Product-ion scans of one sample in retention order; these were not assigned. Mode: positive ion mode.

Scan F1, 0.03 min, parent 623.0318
331.955 75
393.975 129
415.972 108
455.990 127
475.997 218
477.989 266
540.004 843
541.006 122
558.016 264
623.032 999

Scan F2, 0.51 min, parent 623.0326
289.944 98
393.970 253
413.979 176
455.988 188
475.991 241
477.986 334
540.005 855
541.016 125
558.016 350
623.033 999

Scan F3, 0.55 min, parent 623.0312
393.968 163
413.980 150
415.974 135
455.989 182
475.993 203
477.988 359
540.007 800
541.010 185
558.018 214
623.030 999

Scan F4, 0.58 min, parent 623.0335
331.954 148
393.968 169
413.975 121
415.972 194
475.995 259
477.991 347
540.009 999
541.014 115
558.016 378
623.032 966

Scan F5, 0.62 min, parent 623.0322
331.954 134
393.964 118
413.971 112
415.972 145
455.986 106
475.995 143
477.987 302
540.005 887
558.016 195
623.033 999

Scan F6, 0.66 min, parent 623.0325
393.969 156
413.971 134
415.973 164
455.986 127
475.994 271
477.990 337
540.007 774
541.005 104
558.017 246
623.032 999

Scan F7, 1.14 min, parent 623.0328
351.962 106
393.969 132
415.971 145
455.983 186
475.993 204
477.989 463
540.007 964
541.011 129
558.014 346
623.033 999

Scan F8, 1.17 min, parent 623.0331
393.976 125
413.979 142
415.975 104
455.988 122
475.994 208
477.987 269
540.007 793
541.002 87
558.014 272
623.032 999

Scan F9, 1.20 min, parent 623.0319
289.939 80
393.971 220
413.978 160
415.974 127
455.987 142
475.995 204
477.990 431
540.007 850
558.014 230
623.032 999

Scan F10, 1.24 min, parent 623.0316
393.972 195
413.979 105
415.973 114
455.983 146
475.997 149
477.989 285
540.005 782
541.013 119
558.016 378
623.032 999

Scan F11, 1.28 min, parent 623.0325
269.940 94
393.970 216
413.970 81
415.971 82
455.986 221
475.994 203
477.987 341
540.005 999
558.014 268
623.032 789

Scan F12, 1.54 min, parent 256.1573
118.063 89
119.073 162
130.064 244
131.072 367
132.058 84
132.078 137
165.065 999
166.068 83
177.069 129
195.078 84

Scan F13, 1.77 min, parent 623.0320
393.969 149
413.977 95
415.977 116
455.988 162
475.991 206
477.990 304
540.006 999
541.013 97
558.017 186
623.033 864

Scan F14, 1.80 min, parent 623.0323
331.955 114
393.971 153
415.973 127
455.991 171
475.992 109
477.989 302
540.007 841
541.008 73
558.018 261
623.031 999

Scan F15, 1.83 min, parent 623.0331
331.955 117
393.972 274
413.982 98
415.976 148
455.984 162
475.995 188
477.989 329
540.007 988
558.016 266
623.031 999

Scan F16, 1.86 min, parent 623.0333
351.963 109
393.970 225
413.975 109
415.971 123
455.989 168
475.992 138
477.988 316
540.005 844
558.012 282
623.030 999

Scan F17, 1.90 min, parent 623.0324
331.956 69
393.971 147
413.981 78
455.987 106
475.991 164
477.991 313
540.007 739
541.011 85
558.018 191
623.033 999

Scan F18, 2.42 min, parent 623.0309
331.954 143
393.967 146
413.978 132
455.991 157
475.993 174
477.991 346
540.006 843
541.017 88
558.017 254
623.030 999

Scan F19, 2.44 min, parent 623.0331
393.970 95
413.976 134
415.971 122
455.988 162
475.995 173
477.989 278
540.008 819
541.006 79
558.016 289
623.034 999

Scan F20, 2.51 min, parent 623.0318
393.970 140
413.982 168
415.976 137
455.981 167
475.991 229
477.994 339
540.007 897
541.013 122
558.017 355
623.031 999

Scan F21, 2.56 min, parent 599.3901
123.115 199
184.170 610
216.125 633
217.127 257
298.203 402
299.203 144
302.193 150
385.266 220
499.305 200
599.391 999

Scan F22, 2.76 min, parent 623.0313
331.955 113
393.974 224
413.979 116
415.974 221
475.992 284
477.986 278
540.008 999
541.011 149
558.017 374
623.034 985

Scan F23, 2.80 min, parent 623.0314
393.974 145
413.978 85
415.971 104
455.992 178
475.993 201
477.992 274
540.003 724
541.011 76
558.017 232
623.031 999

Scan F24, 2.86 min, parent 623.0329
393.971 145
413.980 132
415.967 134
455.985 162
475.992 154
477.987 315
540.007 873
541.006 102
558.019 197
623.033 999

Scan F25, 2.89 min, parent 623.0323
393.971 142
413.975 99
415.972 64
455.987 104
475.996 150
477.990 192
540.008 703
541.012 93
558.018 168
623.034 999

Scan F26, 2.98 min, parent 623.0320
331.953 105
393.973 185
413.978 105
415.977 146
455.992 128
475.994 123
477.988 300
540.008 893
558.014 220
623.032 999

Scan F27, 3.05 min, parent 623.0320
393.974 199
413.977 102
415.970 142
455.987 157
475.997 196
477.988 353
540.007 999
541.010 153
558.016 218
623.032 956

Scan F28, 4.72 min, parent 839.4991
123.042 37
123.080 30
137.056 24
193.083 26
197.079 33
223.101 33
323.146 19
439.191 20
515.259 20
839.498 999

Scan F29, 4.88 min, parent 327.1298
95.085 52
123.039 41
123.080 61
153.092 46
197.079 39
217.053 52
243.067 108
271.061 999
272.061 145
285.074 382

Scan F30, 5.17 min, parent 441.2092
85.065 28
102.091 136
123.117 50
283.264 626
284.267 112
300.290 160
301.294 30
340.322 999
341.325 190
384.347 29

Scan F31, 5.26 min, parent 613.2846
123.042 361
137.057 241
181.084 293
253.104 239
327.125 508
551.131 212
569.149 263
571.165 215
597.141 999
598.137 252

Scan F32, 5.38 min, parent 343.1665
106.065 679
107.068 23
109.101 34
125.097 23
132.045 115
150.055 999
151.059 85
169.084 27
209.077 39
301.075 22

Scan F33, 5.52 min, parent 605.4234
97.065 58
123.041 67
137.056 80
181.085 42
195.102 35
197.085 33
209.077 60
277.140 42
603.313 42
605.424 999

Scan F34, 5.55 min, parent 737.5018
123.041 94
137.057 57
193.084 92
207.098 59
209.078 113
211.097 64
237.111 95
253.109 64
351.179 59
737.503 999

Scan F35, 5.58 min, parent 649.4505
123.043 218
137.060 92
181.085 115
197.079 96
209.078 96
251.124 96
255.123 144
295.152 100
361.273 190
649.451 999

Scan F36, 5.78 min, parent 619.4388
181.084 211
235.131 134
237.108 158
341.161 120
413.976 113
475.987 158
477.988 232
540.005 693
558.015 232
619.440 999

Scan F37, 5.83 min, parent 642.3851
246.114 304
264.124 378
274.110 310
302.102 331
318.098 333
320.114 507
336.106 470
364.104 999
374.158 352
382.115 699

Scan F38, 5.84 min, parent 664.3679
123.041 71
195.100 58
197.081 79
251.125 60
255.120 87
323.148 61
381.191 65
546.300 65
661.348 61
664.368 999

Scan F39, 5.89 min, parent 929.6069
123.042 135
137.057 237
139.075 108
223.091 115
474.284 906
475.283 185
476.299 999
477.233 212
477.317 177
543.344 150

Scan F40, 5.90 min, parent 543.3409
123.042 68
181.084 79
195.102 48
197.079 71
209.075 86
232.131 50
267.120 63
407.241 999
408.245 250
543.342 237

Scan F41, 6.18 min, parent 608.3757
123.041 274
195.097 150
209.079 189
211.094 162
235.130 157
237.113 195
255.119 202
323.149 205
407.241 188
608.378 999

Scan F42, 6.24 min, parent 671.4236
123.041 25
137.056 18
181.084 22
360.215 327
361.219 55
407.241 314
408.243 86
615.364 41
669.411 40
671.425 999

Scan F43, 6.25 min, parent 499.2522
121.061 430
123.040 999
137.059 768
163.071 373
181.084 443
195.100 467
209.080 453
237.109 530
255.118 358
497.284 474

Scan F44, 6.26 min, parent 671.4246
151.073 20
360.215 397
361.217 92
407.241 417
408.244 100
409.248 15
615.361 40
616.363 15
669.410 16
671.424 999

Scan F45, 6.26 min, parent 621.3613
123.041 13
519.292 17
521.309 57
522.309 16
540.005 36
565.295 32
618.364 57
619.367 30
619.440 16
621.362 999

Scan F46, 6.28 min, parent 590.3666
123.041 113
138.065 119
151.074 142
166.096 95
266.147 193
279.157 999
280.161 196
407.242 281
588.406 219
590.367 790

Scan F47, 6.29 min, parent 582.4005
169.050 201
204.138 264
230.118 772
232.133 999
233.137 155
248.128 214
276.124 765
294.134 311
304.118 403
322.129 534

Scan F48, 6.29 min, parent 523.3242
109.100 10
123.043 12
209.075 9
223.095 9
225.075 12
465.249 37
467.260 48
468.267 11
521.309 326
523.324 999

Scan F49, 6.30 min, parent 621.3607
123.042 55
123.082 65
267.114 39
455.990 40
477.983 66
519.289 85
521.306 41
540.007 151
619.439 86
621.361 999

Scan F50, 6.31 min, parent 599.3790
230.117 532
232.133 572
276.124 665
294.134 237
302.102 279
304.117 291
322.129 594
546.302 999
547.306 227
548.319 486

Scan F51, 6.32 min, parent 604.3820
546.304 121
547.308 37
548.319 80
549.321 21
602.367 999
604.382 869

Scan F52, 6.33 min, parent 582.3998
179.034 171
230.117 999
231.121 126
232.132 189
274.108 117
276.124 400
277.128 100
302.101 226
320.113 111
322.129 114

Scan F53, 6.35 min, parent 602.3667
123.041 121
237.093 80
251.108 126
279.103 107
279.156 81
329.157 131
353.176 174
546.303 133
548.319 127
602.368 999

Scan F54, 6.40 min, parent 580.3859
123.041 117
209.081 103
230.119 90
246.115 99
277.144 99
295.149 94
330.174 95
337.162 99
478.313 198
580.386 999

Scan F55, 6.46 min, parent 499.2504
123.042 944
137.058 507
179.070 440
179.105 420
181.085 999
183.064 596
195.098 771
209.078 592
237.110 765
255.121 502

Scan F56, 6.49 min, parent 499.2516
123.041 999
137.058 598
181.083 824
209.080 409
223.093 541
237.111 591
251.126 346
255.121 341
267.121 326
295.152 425

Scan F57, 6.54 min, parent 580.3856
123.042 182
137.058 177
223.092 184
302.177 390
330.169 240
348.182 185
362.234 168
404.244 319
478.317 414
580.384 999

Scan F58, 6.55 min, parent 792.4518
123.042 190
266.146 126
293.137 251
307.153 462
309.165 155
407.241 999
408.245 156
421.222 659
422.221 157
693.381 146

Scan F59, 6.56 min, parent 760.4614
123.042 445
137.058 248
184.073 343
195.099 180
197.078 220
209.078 173
237.111 175
385.187 200
443.225 180
760.464 999

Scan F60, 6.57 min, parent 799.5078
123.041 29
279.157 106
280.160 23
360.215 30
407.243 42
663.409 133
664.411 44
743.450 37
797.496 38
799.508 999

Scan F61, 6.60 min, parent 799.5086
151.073 37
219.124 36
279.156 62
407.240 458
408.243 99
488.298 351
489.302 99
663.408 126
664.411 44
799.508 999

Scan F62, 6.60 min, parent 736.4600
677.407 40
732.466 97
733.469 999
734.473 332
736.461 401

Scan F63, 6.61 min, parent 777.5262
324.161 366
369.182 535
371.197 368
397.175 690
399.193 405
415.187 682
425.171 459
443.181 999
445.271 320
529.328 422

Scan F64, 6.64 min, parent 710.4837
284.129 769
286.144 461
302.139 753
330.134 999
348.144 657
358.129 276
376.139 956
386.197 456
394.150 272
404.208 274

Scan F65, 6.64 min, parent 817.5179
123.042 6
137.057 6
255.122 6
645.406 12
732.466 22
733.478 7
761.456 28
762.464 16
814.525 6
817.518 999

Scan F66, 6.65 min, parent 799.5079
123.042 207
407.238 464
429.203 156
504.270 161
577.345 290
578.354 494
579.354 175
652.420 260
732.462 179
799.507 999

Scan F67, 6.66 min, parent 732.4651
279.157 16
674.388 50
675.387 18
676.401 59
677.405 21
730.450 767
732.465 999

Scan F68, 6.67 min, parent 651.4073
279.157 27
280.159 8
521.270 9
593.330 36
594.333 8
595.346 57
596.349 19
649.393 372
651.408 999

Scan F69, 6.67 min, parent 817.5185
123.042 31
137.057 17
197.078 21
209.080 13
237.111 15
645.413 14
761.457 47
762.464 14
814.526 23
817.518 999

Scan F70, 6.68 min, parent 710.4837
256.132 444
284.128 999
302.138 581
330.134 697
348.146 410
358.202 813
374.124 687
376.140 639
386.197 915
460.272 405

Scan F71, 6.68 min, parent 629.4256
123.041 206
137.058 198
175.075 245
203.070 615
221.081 324
249.151 285
277.143 999
278.148 225
305.138 391
379.212 235

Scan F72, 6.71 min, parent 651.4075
123.041 141
137.057 78
209.078 94
237.111 81
267.120 63
357.134 140
595.344 61
649.393 481
649.454 114
651.408 999

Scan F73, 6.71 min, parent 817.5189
123.041 73
137.057 42
181.084 51
197.079 54
255.121 55
267.122 45
407.239 41
477.319 59
814.529 67
817.519 999

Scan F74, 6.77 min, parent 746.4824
123.043 23
137.057 29
663.403 47
685.479 23
688.407 49
690.419 54
744.379 29
744.467 999
746.482 787

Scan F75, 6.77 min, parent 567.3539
187.075 414
215.071 999
233.082 603
243.067 294
261.075 315
261.151 352
275.129 245
279.087 237
289.144 867
317.140 469

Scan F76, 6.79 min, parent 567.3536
123.041 213
187.075 406
191.071 233
215.071 994
233.082 463
243.066 327
261.151 365
275.130 209
289.144 999
317.139 538

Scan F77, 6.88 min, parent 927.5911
151.073 37
219.124 73
266.151 35
279.158 73
347.208 39
407.239 141
616.382 124
617.384 47
663.408 41
927.591 999

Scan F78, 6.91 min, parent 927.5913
151.074 28
219.124 59
266.150 41
279.159 45
407.240 198
408.243 51
616.382 188
617.386 59
663.410 50
927.591 999

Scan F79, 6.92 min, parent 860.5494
804.487 23
805.489 8
858.535 98
860.549 999

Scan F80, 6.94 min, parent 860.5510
804.488 28
805.491 14
858.535 93
860.551 999

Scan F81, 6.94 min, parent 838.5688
338.140 211
356.149 355
384.145 545
402.156 999
403.159 261
420.167 335
448.162 530
458.219 497
504.225 218
514.282 362

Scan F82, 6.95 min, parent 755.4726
123.042 25
137.060 13
237.110 15
301.068 12
329.150 12
357.137 11
699.407 43
700.413 20
753.455 24
755.472 999

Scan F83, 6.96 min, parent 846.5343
123.041 137
137.057 96
138.064 104
197.079 121
255.120 109
266.148 242
407.241 415
535.330 256
844.576 301
846.536 999

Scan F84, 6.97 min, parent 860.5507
802.471 17
804.489 25
805.489 13
858.536 447
860.550 999

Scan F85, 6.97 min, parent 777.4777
123.042 14
255.123 13
295.120 10
721.417 55
722.419 20
723.428 44
724.433 22
774.511 24
775.521 17
777.477 999

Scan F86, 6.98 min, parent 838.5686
338.140 895
356.151 632
384.147 645
402.157 999
412.211 440
420.167 455
448.160 451
458.220 745
486.288 484
514.282 539

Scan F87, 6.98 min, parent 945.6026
123.040 13
137.058 14
195.102 11
407.238 29
408.245 15
889.549 13
941.612 46
942.607 50
943.610 28
945.604 999

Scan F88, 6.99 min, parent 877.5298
123.041 35
137.058 41
181.086 52
193.083 41
197.079 64
253.104 36
459.220 39
874.558 52
875.515 85
877.528 999

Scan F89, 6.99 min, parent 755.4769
275.094 119
303.087 167
321.098 310
339.109 174
359.152 117
367.102 130
377.160 245
423.169 108
433.223 270
755.471 999

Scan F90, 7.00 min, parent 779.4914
721.413 31
722.419 12
723.431 47
724.433 21
777.476 533
779.492 999

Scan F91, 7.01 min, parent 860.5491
415.176 23
471.237 26
472.236 7
527.302 20
528.309 9
802.472 12
804.486 27
805.485 12
858.533 160
860.549 999

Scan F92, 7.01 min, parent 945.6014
123.042 19
181.081 22
209.081 18
407.240 32
889.543 18
941.608 59
942.610 57
943.609 18
943.672 16
945.602 999

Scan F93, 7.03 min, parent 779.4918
721.414 28
722.420 11
723.427 42
724.434 14
777.476 465
779.492 999

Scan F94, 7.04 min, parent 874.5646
816.485 25
818.502 19
872.550 909
874.564 999

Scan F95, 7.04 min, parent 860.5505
123.040 77
181.083 56
195.099 49
197.077 40
237.109 40
251.125 39
255.123 40
407.242 40
858.535 231
860.550 999

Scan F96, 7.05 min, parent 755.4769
229.086 51
257.082 176
331.154 92
359.149 70
405.228 94
433.222 62
479.302 33
507.294 35
699.410 36
755.471 999

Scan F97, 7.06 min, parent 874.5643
816.487 28
818.502 26
872.550 944
874.564 999

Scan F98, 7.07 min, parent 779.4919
123.042 7
137.057 8
197.079 8
252.159 7
322.166 12
649.355 12
723.426 44
724.433 12
777.476 111
779.492 999

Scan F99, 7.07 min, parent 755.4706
123.043 9
257.082 19
331.155 13
359.152 9
405.227 13
433.222 9
699.410 41
700.413 18
753.456 17
755.470 999

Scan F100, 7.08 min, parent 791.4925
735.430 38
736.435 17
791.492 999

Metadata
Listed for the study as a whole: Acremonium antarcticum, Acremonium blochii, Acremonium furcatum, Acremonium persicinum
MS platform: impact HD
Preparation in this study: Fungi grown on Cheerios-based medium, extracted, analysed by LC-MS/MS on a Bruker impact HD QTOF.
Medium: Cheerios-based medium
Method: LC-MS/MS, Bruker impact HD
Data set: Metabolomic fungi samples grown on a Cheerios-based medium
